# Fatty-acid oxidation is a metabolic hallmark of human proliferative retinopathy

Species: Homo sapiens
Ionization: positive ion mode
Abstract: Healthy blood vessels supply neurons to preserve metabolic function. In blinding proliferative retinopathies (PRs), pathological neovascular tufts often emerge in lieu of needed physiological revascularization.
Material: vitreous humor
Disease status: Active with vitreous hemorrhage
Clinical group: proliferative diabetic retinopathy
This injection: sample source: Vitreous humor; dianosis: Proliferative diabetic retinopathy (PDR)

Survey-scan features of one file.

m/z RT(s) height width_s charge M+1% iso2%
233.078 463 1.2e5 7 - - -
74.060 463 1.3e6 7 1 3 -
180.003 463 7.2e5 7 1 5 8
279.939 463 4.3e5 4 - - -
349.884 463 4.2e5 4 1 6 25
179.982 463 3.9e5 4 - - -
363.900 463 3.7e5 4 1 6 26
123.928 463 1.7e5 4 - - -
122.927 463 1.2e5 3 - - -
338.976 463 1.2e5 5 - - -
88.039 464 4.5e5 4 - - -
265.923 464 4.2e5 5 1 7 19
333.910 464 2.6e5 5 - - -
347.926 464 2.3e5 6 - - -
104.070 464 1.9e5 5 - - -
165.988 464 8.2e5 5 - - -
562.327 465 3.7e5 5 1 37 9
524.371 465 1.5e5 4 1 30 -
167.073 465 1.2e5 4 - - -
102.128 466 5.1e5 29 - - -
130.086 466 3.9e5 6 1 5 -
116.107 466 1.5e5 4 - - -
150.014 466 1.4e5 5 - - -
280.154 466 2.6e5 4 1 16 -
88.112 466 2.1e5 5 - - -
387.139 466 1.5e5 5 1 23 -
211.048 467 1.1e6 4 1 7 7
140.070 467 2.3e5 5 - - -
173.092 467 1.5e6 4 1 8 -
266.139 467 4.8e5 4 1 17 -
340.175 468 2.1e5 4 1 19 -
195.074 468 1.7e5 4 - - -
115.087 468 7.1e5 5 1 6 -
150.077 468 2.4e5 4 - - -
208.133 468 1.4e5 4 - - -
153.042 468 1.2e5 3 - - -
217.107 469 5.9e5 3 - - -
304.101 469 3.2e5 4 1 14 -
242.925 469 3.0e5 4 - - -
188.068 469 2.4e5 4 - - -
246.074 469 2.0e5 4 - - -
150.112 469 1.3e6 4 1 5 -
172.094 469 3.8e5 4 - - -
296.149 469 2.6e5 4 1 17 -
104.107 469 2.1e5 5 - - -
137.068 470 4.2e5 5 1 5 -
317.915 470 1.7e5 3 - - -
164.128 470 1.4e5 6 - - -
285.968 470 3.3e5 6 - - -
301.941 470 2.8e5 4 - - -
123.055 470 2.6e5 4 - - -
360.958 470 1.8e5 3 - - -
255.097 470 1.8e5 5 1 11 -
344.984 471 6.3e5 4 1 7 14
534.296 471 3.5e5 5 1 24 9
276.996 471 2.2e5 4 - - -
258.170 471 1.5e5 4 - - -
149.993 471 1.5e6 6 1 3 6
329.010 471 1.0e6 4 1 7 6
372.052 471 4.9e5 4 1 6 7
261.022 471 3.2e5 5 1 6 10
388.026 471 2.1e5 3 - - -
440.039 471 1.3e5 5 - - -
496.340 472 5.4e5 4 1 25 -
120.102 472 5.2e5 2 - - -
518.322 472 2.3e5 4 1 23 -
619.056 472 1.3e5 3 - - -
245.048 472 5.2e5 4 - - -
424.065 472 1.4e5 5 - - -
646.125 472 1.3e5 3 - - -
603.082 472 1.3e5 3 - - -
467.108 472 1.2e5 4 - - -
313.036 473 9.9e5 5 1 7 -
356.078 473 7.9e5 4 1 9 -
330.191 473 3.0e5 4 1 20 -
178.053 473 1.9e5 5 - - -
535.095 473 1.9e5 4 1 14 -
172.097 473 1.4e5 4 - - -
142.948 474 1.9e5 12 - - -
318.191 474 8.2e5 4 1 15 -
146.117 474 5.6e5 4 1 7 -
304.212 474 2.4e5 4 1 15 -
229.079 474 1.4e5 4 - - -
245.053 475 3.5e5 4 1 10 8
145.133 475 7.9e5 4 1 6 -
269.994 475 2.7e5 7 - - -
128.107 475 1.4e5 34 - - -
132.065 476 1.4e6 2 - - -
141.000 476 7.7e5 47 - - -
84.911 476 4.3e5 5 - - -
102.091 476 1.6e5 10 - - -
86.909 476 1.5e5 5 - - -
164.920 476 1.2e5 13 - - -
242.925 476 2.4e5 8 - - -
90.977 476 1.5e5 10 - - -
164.930 477 2.7e5 12 - - -
389.111 477 2.1e5 6 1 20 29
180.904 477 1.8e5 15 - - -
100.076 478 1.8e6 4 1 5 -
226.951 478 3.1e5 8 - - -
134.081 478 2.7e5 4 - - -
176.029 478 2.5e5 5 - - -
86.060 478 1.5e5 12 - - -
158.964 478 1.2e5 6 - - -
148.097 479 1.7e6 4 1 6 -
110.060 479 4.1e5 5 1 6 -
120.003 479 3.1e5 4 - - -
76.039 479 2.0e5 5 - - -
213.038 479 4.9e5 4 - - -
447.107 479 2.3e5 9 - - -
175.082 480 4.7e5 4 1 5 -
197.064 480 2.0e5 5 - - -
90.091 480 1.5e6 4 1 4 -
100.076 480 1.3e6 4 - - -
144.982 480 1.0e6 29 - - -
116.107 480 8.6e5 4 1 5 -
177.025 480 7.6e5 3 1 4 -
208.972 480 2.4e5 5 - - -
158.964 480 1.3e5 3 - - -
147.076 481 1.6e6 2 - - -
130.050 481 1.6e6 2 - - -
133.061 481 1.3e6 6 1 4 -
244.154 481 1.2e6 4 1 12 -
155.081 481 6.3e5 4 1 7 11
192.998 481 4.8e5 4 - - -
196.048 481 1.3e5 3 - - -
169.058 482 1.8e6 2 - - -
217.107 482 6.6e5 8 - - -
146.081 482 4.9e5 4 - - -
87.055 482 2.5e5 8 - - -
180.074 482 1.3e5 4 - - -
116.034 482 1.2e5 6 - - -
151.048 482 1.5e6 2 - - -
114.091 482 1.2e6 31 1 5 -
152.032 482 1.1e6 2 - - -
513.127 482 6.6e5 3 1 12 -
158.092 482 3.8e5 4 - - -
345.076 482 3.7e5 3 - - -
361.049 482 1.8e5 2 - - -
427.078 482 1.6e5 3 - - -
222.988 483 7.2e5 10 - - -
681.177 483 2.2e5 3 1 21 -
529.100 483 2.0e5 3 - - -
171.149 483 1.6e6 28 - - -
131.118 483 1.5e6 4 1 6 -
316.175 483 7.4e5 5 1 17 -
155.043 483 5.0e5 6 - - -
187.030 484 1.8e6 2 1 6 -
375.065 484 1.1e6 8 - - -
391.039 484 2.9e5 6 - - -
257.090 484 1.5e5 3 - - -
140.082 484 1.3e5 3 - - -
543.116 485 1.4e6 7 1 18 8
124.037 485 3.6e5 5 - - -
134.117 485 3.3e5 4 - - -
241.116 485 2.6e5 5 - - -
314.159 485 1.6e5 4 - - -
149.060 485 1.6e5 42 - - -
219.134 485 1.4e5 5 - - -
787.205 485 1.3e5 4 - - -
343.165 485 1.2e5 2 - - -
168.006 485 7.5e5 6 - - -
310.999 485 4.3e5 8 - - -
559.090 485 2.4e5 7 - - -
186.029 485 1.8e5 6 - - -
331.092 485 1.7e5 4 - - -
712.170 485 1.6e5 5 - - -
727.140 485 1.4e5 5 - - -
304.175 486 1.2e6 4 1 14 -
171.076 486 1.0e6 4 1 8 -
148.073 486 9.8e5 4 1 4 -
528.146 486 5.5e5 8 1 23 -
193.058 486 4.4e5 5 - - -
131.047 486 4.4e5 5 - - -
147.279 486 3.4e5 4 - - -
231.145 486 3.0e5 3 - - -
169.308 486 2.2e5 5 - - -
89.060 486 2.0e5 119 - - -
146.875 486 1.9e5 5 - - -
462.146 486 1.5e5 3 - - -
647.101 486 1.5e5 6 - - -
376.068 486 1.4e5 7 - - -
168.810 486 1.4e5 5 - - -
112.039 486 1.2e5 3 - - -
337.109 486 4.1e5 6 - - -
479.050 486 3.9e5 7 - - -
102.055 486 3.2e5 5 - - -
129.066 486 3.2e5 4 - - -
200.128 486 2.0e5 5 - - -
256.118 486 1.8e5 4 - - -
611.168 486 1.6e5 6 2 59 -
195.101 486 1.2e5 40 - - -
80.049 486 1.2e5 4 - - -
689.176 486 1.2e5 5 - - -
695.193 487 1.2e6 7 1 25 6
711.167 487 5.5e5 6 - - -
315.127 487 1.4e5 4 - - -
300.202 487 1.3e5 21 - - -
353.074 487 1.2e5 6 - - -
218.125 488 3.8e5 4 - - -
140.107 488 1.2e5 18 - - -
703.180 488 1.2e5 6 - - -
203.114 489 2.8e5 4 - - -
186.112 489 1.6e5 5 - - -
175.119 489 1.2e5 5 - - -
564.185 490 2.9e5 5 1 25 37
427.079 490 1.7e5 4 - - -
173.081 490 1.7e5 5 - - -
114.091 491 7.6e5 6 - - -
496.136 491 2.2e5 3 - - -
122.063 491 1.7e5 4 - - -
160.034 491 1.9e6 2 1 6 -
116.073 491 3.5e5 3 - - -
116.074 491 2.2e5 3 - - -
254.136 491 1.6e5 3 - - -
328.085 492 3.5e5 4 - - -
297.079 492 2.6e5 3 - - -
118.075 492 2.4e5 5 - - -
116.213 492 1.9e5 4 - - -
465.130 492 1.3e5 3 - - -
138.052 492 2.1e5 3 - - -
176.008 492 2.1e5 5 - - -
98.058 492 1.4e5 7 - - -
77.072 493 6.4e5 5 - - -
296.009 493 1.6e5 5 - - -
151.355 493 1.6e5 4 - - -
124.087 495 5.5e5 3 - - -
164.930 495 2.7e5 9 - - -
143.118 495 1.8e5 4 - - -
239.111 495 2.3e5 4 - - -
171.149 496 1.6e6 3 - - -
217.129 496 6.5e5 5 1 11 -
142.948 496 1.8e5 12 - - -
302.160 497 1.1e6 5 1 17 -
114.091 497 7.7e5 4 - - -
252.078 497 4.2e5 5 1 12 -
191.066 497 2.0e5 7 - - -
250.178 497 1.7e5 14 - - -
225.121 497 1.4e5 4 - - -
158.964 497 1.4e5 7 - - -
268.052 498 7.2e5 4 1 10 -
132.102 498 4.7e5 5 - - -
90.977 498 1.7e5 9 - - -
230.096 498 7.1e5 4 1 9 6
149.023 498 6.2e5 52 - - -
226.951 498 3.5e5 8 - - -
132.077 499 6.9e5 2 - - -
137.071 499 1.8e5 3 - - -
174.149 499 1.4e5 5 - - -
136.048 499 4.9e5 2 - - -
146.117 499 2.8e5 4 - - -
203.122 500 1.3e5 10 - - -
142.086 500 8.1e5 7 - - -
152.022 500 3.6e5 2 - - -
171.149 501 1.7e6 5 - - -
114.091 501 7.6e5 10 - - -
202.118 501 1.5e6 22 - - -
144.982 501 9.5e5 13 - - -
217.107 501 7.6e5 7 - - -
118.065 501 6.7e5 62 - - -
125.986 501 5.1e5 24 - - -
248.164 501 4.1e5 12 1 15 -
152.022 502 9.5e5 6 - - -
276.180 502 3.7e5 5 1 22 -
302.196 502 2.0e5 4 - - -
176.041 503 1.3e6 4 1 6 -
307.110 503 9.5e5 4 - - -
416.197 503 4.4e5 4 1 14 -
230.139 503 3.2e5 4 - - -
341.048 503 1.7e5 3 - - -
547.267 503 1.3e5 2 - - -
438.179 503 3.4e5 4 - - -
329.092 503 2.6e5 4 - - -
155.056 503 2.6e5 5 - - -
192.014 503 1.9e5 5 - - -
482.206 503 1.5e5 3 - - -
87.055 503 1.3e5 5 - - -
184.985 504 1.4e6 6 - - -
215.089 504 1.2e5 56 - - -
73.065 504 1.2e5 32 - - -
115.087 504 1.2e5 6 - - -
76.076 504 1.5e6 3 - - -
351.136 504 2.6e5 4 - - -
214.059 504 2.4e5 3 - - -
162.112 504 1.5e5 5 - - -
105.104 505 6.7e5 4 1 6 -
190.118 505 4.3e5 5 - - -
113.071 505 2.5e5 5 - - -
212.101 505 1.8e5 4 - - -
286.128 505 1.8e6 4 1 17 -
114.066 505 1.5e6 7 1 6 -
132.079 505 1.1e6 6 - - -
220.067 505 7.3e5 5 1 5 -
173.092 505 2.2e5 4 - - -
249.173 505 1.9e5 11 - - -
139.988 506 1.3e6 4 - - -
247.171 506 2.8e5 4 - - -
240.102 506 2.7e5 6 1 19 -
140.996 507 8.8e5 4 - - -
313.148 507 1.7e5 3 - - -
114.066 508 9.9e5 13 - - -
175.108 508 9.6e5 2 - - -
199.056 508 2.6e5 2 - - -
76.076 509 9.8e5 6 - - -
189.123 509 2.5e5 4 - - -
288.144 509 1.7e5 5 - - -
306.895 509 1.4e5 10 - - -
159.065 509 1.2e5 4 - - -
341.168 509 9.4e5 3 1 13 -
217.107 509 6.8e5 8 - - -
111.020 509 2.9e5 4 - - -
247.092 509 2.0e5 4 - - -
197.090 509 1.2e5 5 - - -
83.060 510 5.9e5 12 - - -
162.101 510 1.8e5 3 - - -
175.108 510 1.3e6 3 1 6 -
160.100 510 2.2e5 4 - - -
171.149 511 1.6e6 5 - - -
114.091 512 7.9e5 38 - - -
111.020 512 5.1e5 3 - - -
100.076 512 3.9e5 3 - - -
161.130 512 1.6e5 4 - - -
142.086 512 9.0e5 20 - - -
140.962 512 5.5e5 15 - - -
276.119 512 5.2e5 5 1 11 -
302.196 512 4.9e5 5 1 16 -
99.512 512 2.3e5 12 - - -
112.018 512 2.0e5 12 - - -
148.097 512 1.7e5 7 - - -
160.364 512 1.4e5 4 - - -
98.961 512 1.3e5 6 - - -
90.977 513 1.3e5 11 - - -
171.149 513 1.7e6 10 - - -
145.954 513 9.1e5 10 1 4 -
188.978 513 3.8e5 9 - - -
228.007 513 1.8e5 10 - - -
116.972 513 1.6e5 10 - - -
144.989 513 1.3e5 7 - - -
118.086 514 1.6e6 5 1 7 -
141.000 514 8.8e5 15 - - -
83.060 514 6.0e5 6 - - -
226.012 514 4.4e5 10 - - -
161.038 514 2.8e5 7 - - -
125.972 514 2.8e5 9 - - -
181.014 514 2.1e5 8 - - -
115.964 514 1.9e5 9 - - -
149.060 514 1.5e5 42 - - -
143.981 514 1.4e5 10 - - -
180.102 514 1.2e5 5 - - -
113.060 514 1.2e5 56 - - -
124.087 514 7.2e5 7 - - -
161.969 514 5.4e5 10 1 5 37
114.956 515 2.5e5 9 - - -
182.022 515 1.8e5 9 - - -
104.070 515 1.9e6 2 1 5 -
264.119 515 4.3e5 7 - - -
110.009 516 1.1e6 2 - - -
79.021 516 1.5e5 85 - - -
128.019 517 1.7e6 2 - - -
149.023 517 6.7e5 31 - - -
169.046 518 1.3e6 2 - - -
146.980 518 5.9e5 85 1 5 -
130.017 519 1.2e6 2 - - -
206.140 519 5.5e5 9 1 12 -
257.939 519 2.9e5 6 - - -
298.966 519 2.2e5 5 - - -
83.037 519 2.1e5 3 - - -
165.113 519 1.4e5 30 - - -
307.122 519 1.2e5 5 - - -
205.086 519 1.2e5 24 - - -
83.536 519 4.0e5 6 - - -
277.073 519 1.9e5 5 - - -
255.091 520 3.3e5 4 1 17 -
114.558 520 2.9e5 5 - - -
193.063 520 2.6e5 7 - - -
100.024 520 2.3e5 6 - - -
203.006 520 1.6e5 7 - - -
423.955 520 1.5e5 4 - - -
182.962 520 1.2e5 8 - - -
83.060 520 1.2e6 3 - - -
95.044 520 6.7e5 5 - - -
94.545 520 6.2e5 5 - - -
94.547 520 4.5e5 5 - - -
291.976 520 3.8e5 7 1 26 27
83.037 520 3.4e5 4 - - -
146.030 520 3.0e5 6 1 15 -
170.046 520 2.6e5 7 1 8 -
268.948 520 2.1e5 4 - - -
218.984 520 1.4e5 5 - - -
73.532 520 1.3e5 4 - - -
240.953 520 1.2e5 4 - - -
82.014 521 1.3e6 6 1 1 17
243.000 521 7.5e5 4 1 8 13
309.974 521 3.1e5 4 1 31 36
164.067 521 3.0e5 5 1 16 20
268.960 521 2.6e5 7 1 25 -
286.958 521 2.1e5 4 - - -
268.013 521 1.8e5 3 - - -
337.969 521 1.8e5 4 - - -
200.973 521 1.8e5 5 1 19 -
